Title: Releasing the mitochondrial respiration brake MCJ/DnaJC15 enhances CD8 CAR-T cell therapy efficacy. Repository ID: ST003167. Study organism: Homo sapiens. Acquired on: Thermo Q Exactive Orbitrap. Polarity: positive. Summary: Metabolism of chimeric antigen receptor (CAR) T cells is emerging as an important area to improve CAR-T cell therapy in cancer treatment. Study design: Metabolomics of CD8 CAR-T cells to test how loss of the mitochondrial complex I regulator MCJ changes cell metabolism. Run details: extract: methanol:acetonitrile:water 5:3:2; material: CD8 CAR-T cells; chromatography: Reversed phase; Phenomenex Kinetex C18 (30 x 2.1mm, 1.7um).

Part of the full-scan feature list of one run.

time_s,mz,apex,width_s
34,229.097,1.7e7,1
34,205.097,1.3e7,1
34,170.060,1.1e7,1
34,146.060,8.0e6,1
34,130.065,7.3e6,1
34,331.109,6.7e6,1
34,375.098,6.4e6,1
34,144.081,5.8e6,1
34,132.081,5.4e6,1
34,118.065,4.5e6,1
34,187.087,3.0e6,1
34,292.165,2.7e6,1
34,142.065,2.5e6,1
34,169.076,2.1e6,1
34,117.057,1.9e6,1
34,515.190,1.8e6,1
34,493.208,1.7e6,1
34,160.076,1.5e6,1
34,342.054,1.4e6,1
34,251.185,1.0e6,1
34,143.073,9.8e5,1
34,273.167,9.4e5,1
34,298.064,8.3e5,1
34,263.121,7.4e5,1
34,321.131,6.4e5,1
34,174.058,6.3e5,1
34,91.054,5.5e5,2
34,369.014,4.4e5,1
34,363.046,3.8e5,2
34,299.149,2.8e5,1
34,174.091,2.8e5,2
34,397.080,2.3e5,2
34,160.043,5.5e6,2
34,342.264,2.1e6,1
34,291.071,1.5e6,2
34,114.037,4.7e5,1
34,113.060,3.6e5,1
34,404.073,3.3e5,1
34,381.111,2.4e5,1
35,176.071,3.2e6,1
35,113.964,1.5e6,23
35,616.407,1.2e6,1
35,137.988,4.6e5,8
35,307.111,3.3e5,2
35,217.107,2.8e6,1
35,239.089,6.1e5,1
35,140.986,2.5e5,9
36,233.078,2.0e6,1
36,149.060,1.7e6,1
36,183.078,1.3e6,1
36,246.243,5.6e5,1
36,98.984,3.7e5,2
36,211.097,2.5e5,1
36,471.306,2.4e5,1
36,154.990,5.9e6,11
36,182.985,5.8e6,7
36,172.957,1.1e6,7
36,213.983,7.7e5,7
36,197.001,6.0e5,6
36,528.180,5.3e5,2
36,128.951,5.3e5,7
36,171.149,3.8e5,7
36,152.995,3.5e5,9
36,102.034,2.9e5,8
36,111.984,2.8e5,7
36,139.018,2.7e5,6
36,200.165,2.7e5,1
36,279.180,2.6e5,1
36,141.983,2.6e5,11
36,151.112,2.5e5,1
36,185.983,2.4e5,8
37,266.173,1.6e6,1
37,367.132,9.2e5,1
37,180.175,7.1e5,1
37,198.185,5.5e5,1
37,180.990,3.6e5,6
37,98.512,3.5e5,8
37,226.180,4.0e6,1
37,244.191,2.1e6,1
37,293.196,4.4e5,1
37,209.117,4.0e5,1
38,274.274,2.3e6,1
38,214.180,3.7e5,1
38,343.296,1.6e6,1
38,110.020,1.4e6,7
38,240.232,1.0e6,1
38,301.285,8.2e5,1
38,261.088,6.8e5,8
38,224.012,6.5e5,6
38,283.070,3.1e5,7
38,138.995,2.9e5,7
38,183.989,2.6e5,7
38,184.986,2.5e5,9
39,322.186,9.0e5,1
39,196.017,8.5e5,7
39,169.977,7.5e5,7
39,295.227,5.6e5,1
39,261.110,4.2e6,1
39,163.075,2.0e6,1
39,443.233,1.0e6,1
39,239.128,6.3e5,1
39,284.186,3.8e5,1
39,213.147,2.9e5,1
39,434.275,2.3e5,1
39,118.065,2.2e5,2
39,228.196,7.4e6,1
39,230.248,2.4e6,1
39,250.178,2.2e6,1
39,273.254,8.6e5,1
39,790.559,6.5e5,6
39,211.169,6.2e5,1
39,193.159,5.8e5,1
39,175.148,5.3e5,1
39,139.988,5.1e5,9
39,272.258,4.6e5,1
39,229.180,3.7e5,1
39,414.300,3.2e5,1
39,214.253,3.1e5,1
40,279.093,6.7e5,2
40,192.138,6.5e5,1
40,194.154,6.3e5,2
40,163.112,2.7e5,2
40,302.305,3.7e5,1
40,104.107,2.9e5,4
40,198.185,2.5e5,2
40,620.364,2.3e5,1
40,158.154,3.3e6,2
40,281.095,1.6e6,2
40,225.149,6.2e5,2
40,353.230,6.0e5,2
40,171.138,3.4e5,2
40,283.095,2.9e5,1
40,331.248,2.3e5,2
41,113.060,2.7e6,1
41,304.175,2.6e6,1
41,332.207,1.7e6,1
41,287.149,9.2e5,1
41,172.170,5.5e5,2
41,327.008,1.4e6,1
41,329.005,1.4e6,1
41,251.000,6.2e5,1
41,98.984,5.9e5,1
41,331.002,4.0e5,1
41,403.233,3.9e5,4
41,140.011,3.5e5,1
41,418.280,3.1e5,1
41,446.311,2.9e5,1
41,468.308,2.5e5,2
41,376.259,1.6e8,1
41,393.286,6.9e7,1
41,421.317,6.5e7,1
41,449.348,4.7e6,2
41,398.241,4.5e6,1
41,773.493,8.6e5,1
41,304.300,7.4e5,2
41,291.192,3.8e5,1
41,435.332,3.0e5,2
41,629.550,2.4e5,5
42,415.211,4.5e7,1
42,460.269,4.5e7,1
42,432.238,7.8e6,1
42,437.193,6.4e6,1
42,119.085,4.1e6,1
42,453.167,2.4e6,1
42,414.215,2.0e6,2
42,281.138,1.6e6,1
42,135.080,9.1e5,1
42,358.084,8.3e5,1
42,488.301,5.8e5,1
42,295.118,5.1e5,1
42,397.200,4.8e5,1
42,486.265,3.4e5,1
42,83.060,7.1e5,6
42,494.324,5.6e5,1
42,813.684,4.0e5,7
43,395.363,1.4e6,1
43,520.340,6.4e5,2
43,544.340,6.1e5,2
43,298.347,4.0e5,1
43,246.149,4.0e5,1
44,392.254,3.4e5,2
44,437.312,2.6e5,2
45,496.340,8.7e5,2
45,267.172,3.0e6,1
45,98.984,6.7e5,2
45,211.109,5.0e5,1
45,312.230,4.1e5,1
46,399.251,1.6e6,1
47,144.982,7.2e6,2
47,149.023,5.9e6,2
47,279.159,2.9e6,2
47,301.141,1.7e6,2
47,104.107,1.3e6,3
47,107.060,1.1e6,4
47,317.115,1.0e6,2
47,190.050,5.8e5,2
47,127.123,5.4e5,2
47,205.086,5.3e5,2
47,131.060,5.1e5,4
47,324.217,2.8e5,2
49,140.082,1.0e6,3
49,179.093,4.0e5,4
53,107.060,2.3e6,2
53,103.955,7.8e5,2
53,95.060,2.8e5,3
53,131.060,1.1e6,3
53,144.982,4.6e7,3
53,104.107,5.8e6,3
53,127.123,2.3e6,3
53,103.955,1.4e6,1
53,414.215,9.8e5,3
53,159.092,7.2e5,3
53,376.259,5.9e5,3
53,213.138,5.7e5,3
53,398.241,3.8e5,3
53,393.285,3.1e5,3
53,145.979,2.9e5,3
53,83.060,2.8e5,2
53,167.154,2.6e5,3
53,122.924,2.5e5,3
53,109.076,2.3e5,3
53,112.087,2.2e5,3
57,127.123,1.3e6,3
57,107.060,1.1e6,3
